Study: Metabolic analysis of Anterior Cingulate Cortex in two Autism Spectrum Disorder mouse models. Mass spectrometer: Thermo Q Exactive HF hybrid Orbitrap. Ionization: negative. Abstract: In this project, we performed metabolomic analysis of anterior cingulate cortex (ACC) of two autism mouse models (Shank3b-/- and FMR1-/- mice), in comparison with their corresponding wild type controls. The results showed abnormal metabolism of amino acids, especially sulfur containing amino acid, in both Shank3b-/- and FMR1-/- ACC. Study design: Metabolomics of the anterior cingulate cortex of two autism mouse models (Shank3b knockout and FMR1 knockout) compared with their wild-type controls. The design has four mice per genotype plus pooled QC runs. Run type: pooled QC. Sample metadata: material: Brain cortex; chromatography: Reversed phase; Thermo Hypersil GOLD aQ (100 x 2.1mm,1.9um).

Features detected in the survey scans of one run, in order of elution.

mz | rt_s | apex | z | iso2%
620.8176 | 32 | 5.5e5 | - | -
744.8318 | 32 | 5.4e5 | - | -
563.8438 | 32 | 5.4e5 | - | -
566.8394 | 32 | 5.2e5 | 1 | -
635.7959 | 32 | 5.2e5 | - | -
619.8193 | 32 | 5.0e5 | - | -
623.8115 | 32 | 5.0e5 | - | -
534.8670 | 32 | 4.9e5 | 1 | 26
636.7944 | 32 | 4.9e5 | - | -
636.8296 | 32 | 4.8e5 | - | -
823.7763 | 32 | 4.4e5 | - | -
786.7575 | 32 | 4.4e5 | 1 | 24
572.8853 | 32 | 4.4e5 | - | -
634.8327 | 32 | 4.0e5 | - | -
927.8068 | 32 | 4.0e5 | - | -
637.7940 | 32 | 3.8e5 | 1 | -
913.7192 | 32 | 3.8e5 | - | -
532.9053 | 32 | 3.7e5 | - | -
755.7683 | 32 | 3.6e5 | - | -
533.9045 | 32 | 3.5e5 | 1 | -
634.7978 | 32 | 3.5e5 | - | -
646.8151 | 32 | 3.4e5 | - | -
795.7829 | 32 | 3.4e5 | - | -
637.8281 | 32 | 3.3e5 | 1 | -
959.7240 | 32 | 3.1e5 | 1 | 71
782.7646 | 32 | 2.9e5 | - | -
564.8425 | 33 | 4.0e5 | - | -
565.8404 | 33 | 3.5e5 | 1 | 33
551.0315 | 66 | 3.3e5 | - | -
525.0205 | 66 | 3.6e5 | 1 | -
519.0545 | 69 | 3.6e5 | - | -
599.1001 | 70 | 1.6e6 | 1 | 9
617.1109 | 70 | 3.2e5 | 1 | -
570.8001 | 70 | 6.4e5 | - | -
549.8945 | 70 | 4.2e5 | 1 | -
586.7742 | 70 | 4.0e5 | - | -
548.8180 | 70 | 3.6e5 | - | -
554.8263 | 70 | 3.6e5 | - | -
668.7776 | 70 | 3.3e5 | - | -
613.8424 | 70 | 3.3e5 | - | -
